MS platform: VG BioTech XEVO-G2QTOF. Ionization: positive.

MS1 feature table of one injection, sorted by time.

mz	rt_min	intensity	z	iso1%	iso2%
635.417	12.00	2.8e2	-	-	-
419.312	12.00	6.1e2	-	-	-
279.092	12.00	5.9e2	-	-	-
249.205	12.00	4.3e2	-	-	-
182.192	12.00	4.8e2	-	-	-
102.128	12.00	2.8e2	-	-	-
146.981	12.00	5.6e2	-	-	-
354.286	12.00	3.3e2	-	-	-
422.306	12.00	3.0e2	-	-	-
236.024	12.01	2.8e2	-	-	-
233.081	12.01	4.3e2	1	18	-
289.146	12.01	3.8e2	-	-	-
354.283	12.01	3.6e2	-	-	-
419.316	12.01	5.6e2	-	-	-
182.188	12.01	3.5e2	-	-	-
458.277	12.02	3.2e2	-	-	-
170.095	12.02	3.4e2	-	-	-
245.115	12.03	6.3e2	-	-	-
429.235	12.03	5.1e2	-	-	-
229.143	12.03	4.9e2	-	-	-
249.207	12.03	4.0e2	-	-	-
419.313	12.04	4.5e2	-	-	-
429.239	12.04	5.4e2	-	-	-
441.298	12.04	3.0e2	-	-	-
170.094	12.04	2.9e2	-	-	-
234.013	12.04	2.8e2	-	-	-
112.087	12.04	4.6e2	-	-	-
174.126	12.04	4.6e2	-	-	-
217.102	12.04	3.9e2	-	-	-
271.974	12.05	3.6e2	-	-	-
251.186	12.05	2.7e2	-	-	-
391.282	12.05	2.7e2	-	-	-
233.079	12.05	4.5e2	-	-	-
234.021	12.05	4.3e2	-	-	-
139.911	12.05	3.0e2	-	-	-
173.078	12.05	2.6e2	-	-	-
207.156	12.05	2.9e2	-	-	-
149.023	12.06	3.0e2	-	-	-
419.310	12.06	4.0e2	-	-	-
104.107	12.06	3.4e2	-	-	-
266.153	12.07	4.0e2	-	-	-
233.078	12.07	4.8e2	-	-	-
422.301	12.07	2.8e2	-	-	-
171.148	12.07	2.8e2	-	-	-
354.289	12.07	2.7e2	-	-	-
215.124	12.07	4.8e2	-	-	-
391.281	12.07	3.3e2	-	-	-
368.297	12.07	3.0e2	-	-	-
170.097	12.08	4.2e2	-	-	-
375.214	12.08	6.1e2	-	-	-
359.240	12.08	2.9e2	-	-	-
229.142	12.08	5.6e2	-	-	-
429.241	12.08	4.9e2	-	-	-
257.138	12.09	3.1e2	-	-	-
231.098	12.10	3.6e2	-	-	-
102.128	12.10	3.4e2	-	-	-
139.915	12.10	3.4e2	-	-	-
457.279	12.10	3.8e2	-	-	-
196.067	12.10	3.5e2	-	-	-
146.981	12.10	6.0e2	-	-	-
112.087	12.10	5.4e2	-	-	-
289.143	12.10	5.0e2	-	-	-
174.124	12.11	2.9e2	-	-	-
130.158	12.11	3.8e2	-	-	-
173.080	12.11	3.3e2	-	-	-
698.223	12.11	2.7e2	-	-	-
245.120	12.11	5.6e2	-	-	-
182.191	12.11	4.4e2	-	-	-
339.342	12.11	3.9e2	-	-	-
217.108	12.12	3.8e2	-	-	-
158.096	12.12	4.1e2	-	-	-
174.128	12.12	5.0e2	-	-	-
234.023	12.12	4.2e2	-	-	-
684.201	12.12	3.6e2	-	-	-
430.245	12.12	2.6e2	-	-	-
698.216	12.12	2.7e2	-	-	-
158.096	12.13	3.0e2	-	-	-
359.241	12.13	3.0e2	-	-	-
146.984	12.13	4.1e2	-	-	-
706.125	12.13	3.1e2	-	-	-
217.103	12.13	4.1e2	-	-	-
684.211	12.13	3.6e2	-	-	-
706.137	12.14	3.4e2	-	-	-
130.160	12.14	3.3e2	-	-	-
173.077	12.14	2.8e2	-	-	-
685.195	12.14	3.0e2	-	-	-
429.248	12.15	3.5e2	1	35	-
233.078	12.15	3.3e2	-	-	-
429.234	12.15	3.2e2	-	-	-
249.207	12.15	4.2e2	-	-	-
705.127	12.15	4.1e2	-	-	-
234.017	12.15	5.2e2	-	-	-
279.100	12.15	4.0e2	-	-	-
102.128	12.15	3.8e2	-	-	-
371.257	12.15	3.2e2	-	-	-
289.141	12.16	4.3e2	-	-	-
359.246	12.16	3.0e2	-	-	-
391.281	12.16	2.9e2	-	-	-
251.184	12.16	3.2e2	-	-	-
279.091	12.16	5.0e2	-	-	-
368.301	12.16	4.9e2	-	-	-
196.063	12.17	4.4e2	-	-	-
705.132	12.17	2.9e2	1	60	-
217.107	12.17	4.7e2	1	22	-
287.169	12.17	4.7e2	-	-	-
146.979	12.17	3.0e2	-	-	-
171.150	12.17	5.5e2	-	-	-
233.082	12.17	4.4e2	-	-	-
215.127	12.17	6.1e2	-	-	-
158.096	12.17	3.5e2	-	-	-
707.127	12.17	2.8e2	-	-	-
249.202	12.18	2.9e2	-	-	-
139.917	12.18	3.1e2	-	-	-
233.079	12.18	4.0e2	-	-	-
422.304	12.18	3.0e2	-	-	-
459.311	12.19	2.7e2	-	-	-
249.205	12.19	3.3e2	-	-	-
289.139	12.19	3.2e2	-	-	-
187.126	12.19	2.7e2	-	-	-
173.077	12.20	3.0e2	-	-	-
130.158	12.20	3.0e2	-	-	-
287.170	12.20	3.9e2	-	-	-
391.285	12.20	3.3e2	-	-	-
182.188	12.21	4.4e2	-	-	-
429.240	12.21	5.4e2	-	-	-
234.019	12.21	4.4e2	-	-	-
229.146	12.22	3.7e2	-	-	-
233.075	12.22	3.6e2	-	-	-
173.080	12.22	2.6e2	-	-	-
289.139	12.23	2.6e2	-	-	-
375.214	12.23	6.2e2	-	-	-
182.192	12.23	4.6e2	-	-	-
130.159	12.23	3.4e2	-	-	-
207.162	12.23	3.0e2	-	-	-
229.142	12.23	6.3e2	-	-	-
158.094	12.23	3.3e2	-	-	-
170.096	12.23	3.8e2	-	-	-
112.087	12.24	4.3e2	-	-	-
289.145	12.24	3.7e2	-	-	-
139.915	12.24	3.4e2	-	-	-
171.149	12.25	4.6e2	-	-	-
217.107	12.27	4.1e2	-	-	-
289.150	12.27	3.0e2	-	-	-
104.107	12.27	3.0e2	-	-	-
233.082	12.27	3.9e2	-	-	-
174.125	12.27	3.7e2	-	-	-
368.299	12.27	3.0e2	-	-	-
245.116	12.27	6.3e2	-	-	-
233.079	12.28	4.4e2	-	-	-
231.095	12.28	3.2e2	-	-	-
503.329	12.28	2.7e2	-	-	-
190.986	12.28	2.7e2	-	-	-
182.190	12.28	5.4e2	-	-	-
146.977	12.28	2.6e2	-	-	-
422.307	12.29	2.6e2	-	-	-
158.097	12.29	3.3e2	-	-	-
249.208	12.29	2.9e2	-	-	-
289.139	12.30	3.5e2	-	-	-
249.202	12.30	2.6e2	-	-	-
375.205	12.30	3.2e2	-	-	-
229.143	12.30	5.7e2	-	-	-
174.128	12.30	5.5e2	-	-	-
139.916	12.31	2.9e2	-	-	-
231.099	12.31	2.8e2	-	-	-
429.237	12.31	4.8e2	1	28	-
338.340	12.31	3.0e2	-	-	-
233.082	12.32	4.0e2	-	-	-
391.285	12.32	2.8e2	-	-	-
196.064	12.32	3.7e2	-	-	-
158.097	12.32	3.2e2	-	-	-
631.112	12.32	3.1e2	-	-	-
232.015	12.32	2.7e2	-	-	-
234.018	12.32	4.6e2	-	-	-
139.913	12.32	3.0e2	-	-	-
289.140	12.33	4.3e2	-	-	-
391.288	12.33	2.8e2	-	-	-
104.109	12.33	3.5e2	-	-	-
229.141	12.33	5.9e2	-	-	-
245.114	12.33	4.8e2	-	-	-
368.302	12.33	4.0e2	-	-	-
459.311	12.33	2.6e2	-	-	-
233.079	12.34	4.6e2	-	-	-
174.128	12.34	4.8e2	-	-	-
146.984	12.34	2.8e2	-	-	-
327.197	12.34	2.8e2	-	-	-
231.099	12.34	4.5e2	-	-	-
611.173	12.34	3.5e2	-	-	-
626.196	12.35	3.4e2	-	-	-
146.981	12.35	5.9e2	-	-	-
234.020	12.35	5.1e2	-	-	-
217.108	12.35	4.2e2	-	-	-
271.976	12.35	2.7e2	-	-	-
626.206	12.35	2.7e2	-	-	-
146.979	12.35	5.0e2	-	-	-
612.179	12.35	4.5e2	-	-	-
625.201	12.36	5.3e2	-	-	-
139.916	12.36	2.7e2	-	-	-
611.198	12.36	3.7e2	-	-	-
612.189	12.36	5.4e2	-	-	-
234.017	12.36	3.5e2	-	-	-
626.194	12.37	3.7e2	-	-	-
207.161	12.37	2.9e2	-	-	-
139.913	12.37	2.9e2	-	-	-
170.096	12.37	4.3e2	-	-	-
613.179	12.37	2.9e2	-	-	-
391.281	12.37	2.6e2	-	-	-
280.099	12.37	2.8e2	-	-	-
234.024	12.38	2.8e2	-	-	-
229.142	12.38	6.4e2	-	-	-
368.299	12.38	3.0e2	-	-	-
634.117	12.38	4.4e2	-	-	-
289.144	12.38	3.9e2	-	-	-
612.177	12.38	3.8e2	-	-	-
279.102	12.38	4.6e2	-	-	-
632.110	12.39	3.9e2	-	-	-
233.083	12.39	4.4e2	-	-	-
251.186	12.39	2.6e2	-	-	-
632.103	12.40	3.3e2	1	63	46
233.079	12.40	5.8e2	-	-	-
289.143	12.40	4.2e2	-	-	-
158.096	12.40	4.0e2	-	-	-
624.211	12.40	3.9e2	-	-	-
632.117	12.41	3.6e2	-	-	-
245.111	12.41	3.5e2	-	-	-
245.122	12.41	3.1e2	-	-	-
359.236	12.41	2.9e2	-	-	-
130.158	12.41	3.5e2	-	-	-
338.340	12.41	2.7e2	-	-	-
391.284	12.41	2.6e2	-	-	-
102.128	12.41	5.0e2	-	-	-
170.093	12.41	3.1e2	-	-	-
338.347	12.42	2.8e2	-	-	-
279.095	12.42	5.5e2	-	-	-
231.101	12.42	4.9e2	-	-	-
234.017	12.43	4.3e2	-	-	-
249.205	12.43	4.2e2	-	-	-
217.107	12.43	3.4e2	-	-	-
196.067	12.43	3.3e2	-	-	-
229.140	12.43	6.0e2	-	-	-
429.240	12.43	5.3e2	-	-	-
187.125	12.43	3.2e2	-	-	-
102.126	12.43	3.5e2	-	-	-
171.146	12.43	3.2e2	-	-	-
368.306	12.43	2.9e2	-	-	-
503.334	12.44	2.6e2	-	-	-
182.191	12.44	4.8e2	-	-	-
217.105	12.44	4.6e2	-	-	-
130.156	12.44	3.2e2	-	-	-
354.285	12.44	3.7e2	-	-	-
233.079	12.44	3.7e2	-	-	-
289.137	12.44	3.7e2	-	-	-
173.079	12.45	2.7e2	-	-	-
158.094	12.45	2.8e2	-	-	-
130.158	12.45	3.4e2	-	-	-
196.064	12.46	3.0e2	-	-	-
229.141	12.46	6.4e2	-	-	-
262.181	12.46	3.0e2	-	-	-
104.106	12.46	4.1e2	-	-	-
102.127	12.46	4.2e2	-	-	-
173.078	12.47	2.9e2	-	-	-
231.097	12.47	4.0e2	-	-	-
139.915	12.47	3.6e2	-	-	-
338.344	12.47	2.9e2	-	-	-
279.098	12.47	4.2e2	-	-	-
375.212	12.48	6.0e2	-	-	-
249.208	12.48	3.7e2	-	-	-
174.127	12.48	4.6e2	-	-	-
158.094	12.48	3.4e2	-	-	-
368.299	12.49	3.6e2	-	-	-
289.145	12.49	4.6e2	-	-	-
234.020	12.50	3.8e2	-	-	-
238.202	12.50	2.7e2	-	-	-
196.062	12.50	3.2e2	-	-	-
234.017	12.51	4.7e2	-	-	-
158.096	12.51	2.8e2	-	-	-
170.094	12.51	3.0e2	-	-	-
249.203	12.51	2.7e2	-	-	-
104.106	12.51	4.1e2	-	-	-
391.280	12.51	3.1e2	-	-	-
170.100	12.51	2.7e2	-	-	-
158.098	12.52	2.8e2	-	-	-
233.079	12.52	5.3e2	-	-	-
170.097	12.52	4.3e2	-	-	-
187.127	12.52	3.2e2	-	-	-
271.975	12.53	3.8e2	-	-	-
413.271	12.53	3.2e2	-	-	-
196.061	12.53	2.6e2	-	-	-
139.915	12.53	3.6e2	-	-	-
217.100	12.53	3.0e2	-	-	-
422.305	12.53	2.7e2	-	-	-
245.120	12.54	6.1e2	-	-	-
375.211	12.54	4.6e2	-	-	-
231.098	12.54	4.4e2	-	-	-
289.140	12.54	4.1e2	-	-	-
173.079	12.54	2.7e2	-	-	-
112.086	12.54	4.5e2	-	-	-
249.206	12.55	4.2e2	-	-	-
368.297	12.55	3.3e2	-	-	-
279.096	12.55	5.5e2	-	-	-
429.239	12.55	6.0e2	-	-	-
158.095	12.55	2.9e2	-	-	-
231.099	12.56	5.8e2	-	-	-
174.130	12.56	3.8e2	-	-	-
196.065	12.56	3.1e2	-	-	-
145.988	12.56	2.8e2	-	-	-
368.301	12.57	3.6e2	-	-	-
429.249	12.57	3.4e2	-	-	-
271.976	12.57	3.6e2	-	-	-
130.158	12.57	5.3e2	-	-	-
422.304	12.57	3.7e2	-	-	-
102.127	12.57	3.6e2	-	-	-
391.286	12.57	2.9e2	-	-	-
231.103	12.58	4.1e2	-	-	-
104.105	12.58	2.9e2	-	-	-
236.028	12.58	5.3e2	1	15	-
233.079	12.58	4.4e2	-	-	-
206.018	12.58	2.7e2	-	-	-
105.954	12.58	5.0e2	-	-	-
338.340	12.58	3.6e2	-	-	-
130.160	12.59	4.6e2	-	-	-
465.339	12.59	3.5e2	-	-	-
290.072	12.59	3.4e2	-	-	-
245.114	12.59	6.3e2	-	-	-
229.144	12.59	4.2e2	-	-	-
145.985	12.59	3.8e2	-	-	-
465.332	12.59	3.0e2	1	47	-
217.103	12.60	2.9e2	-	-	-
171.151	12.60	2.9e2	-	-	-
174.126	12.60	4.5e2	-	-	-
485.303	12.60	4.4e2	-	-	-
204.017	12.60	4.4e2	-	-	-
236.031	12.60	3.4e2	-	-	-
245.117	12.61	5.9e2	1	19	-
102.091	12.61	3.7e2	-	-	-
215.125	12.61	5.7e2	-	-	-
338.344	12.62	3.1e2	-	-	-
170.096	12.63	3.4e2	-	-	-
234.016	12.63	4.0e2	-	-	-
173.082	12.63	3.1e2	-	-	-
217.106	12.64	5.0e2	-	-	-
429.238	12.64	5.9e2	-	-	-
415.281	12.64	3.1e2	-	-	-
182.190	12.65	3.2e2	-	-	-
217.102	12.65	3.1e2	-	-	-
171.149	12.65	3.4e2	-	-	-
359.237	12.65	3.6e2	-	-	-
233.081	12.65	3.4e2	-	-	-
229.138	12.65	5.6e2	1	18	-
234.014	12.66	2.9e2	-	-	-
139.912	12.66	3.6e2	-	-	-
233.078	12.66	3.5e2	-	-	-
139.914	12.67	5.0e2	-	-	-
231.101	12.67	3.8e2	-	-	-
245.115	12.67	5.2e2	1	14	-
215.126	12.67	3.7e2	-	-	-
591.383	12.67	2.7e2	-	-	-
375.214	12.67	6.2e2	-	-	-
174.127	12.67	4.2e2	-	-	-
368.307	12.68	2.7e2	-	-	-
289.137	12.68	3.1e2	-	-	-
158.098	12.68	3.0e2	-	-	-
112.087	12.68	5.5e2	1	11	-
289.147	12.68	4.4e2	-	-	-
229.140	12.68	4.2e2	-	-	-
139.916	12.68	3.2e2	-	-	-
231.098	12.69	3.5e2	-	-	-
271.978	12.69	2.8e2	-	-	-
413.263	12.69	2.9e2	-	-	-
190.914	12.69	3.3e2	-	-	-
368.305	12.70	4.6e2	-	-	-
101.069	12.70	4.2e2	-	-	-
223.875	12.70	3.4e2	-	-	-
233.082	12.70	4.6e2	-	-	-
289.142	12.70	3.2e2	1	23	-
249.207	12.70	4.2e2	-	-	-
679.444	12.71	2.9e2	-	-	-
258.899	12.71	3.5e2	-	-	-
231.100	12.71	4.8e2	-	-	-
591.381	12.71	2.7e2	-	-	-
231.103	12.72	3.0e2	-	-	-
422.302	12.72	3.4e2	-	-	-
171.149	12.72	4.5e2	-	-	-
234.019	12.72	2.9e2	-	-	-
233.078	12.73	4.0e2	-	-	-
171.153	12.73	3.4e2	-	-	-
139.915	12.73	4.9e2	-	-	-
245.115	12.73	6.0e2	-	-	-
233.085	12.73	2.7e2	-	-	-
289.140	12.73	4.2e2	-	-	-
170.096	12.74	4.9e2	-	-	-
280.094	12.74	2.7e2	-	-	-
231.101	12.74	3.7e2	-	-	-
215.128	12.74	3.3e2	-	-	-
391.279	12.74	2.6e2	-	-	-
174.129	12.74	3.6e2	-	-	-
208.885	12.74	2.7e2	-	-	-
229.140	12.75	3.8e2	-	-	-
338.340	12.75	3.4e2	-	-	-
290.848	12.75	5.6e2	-	-	-
273.168	12.75	5.2e2	-	-	-
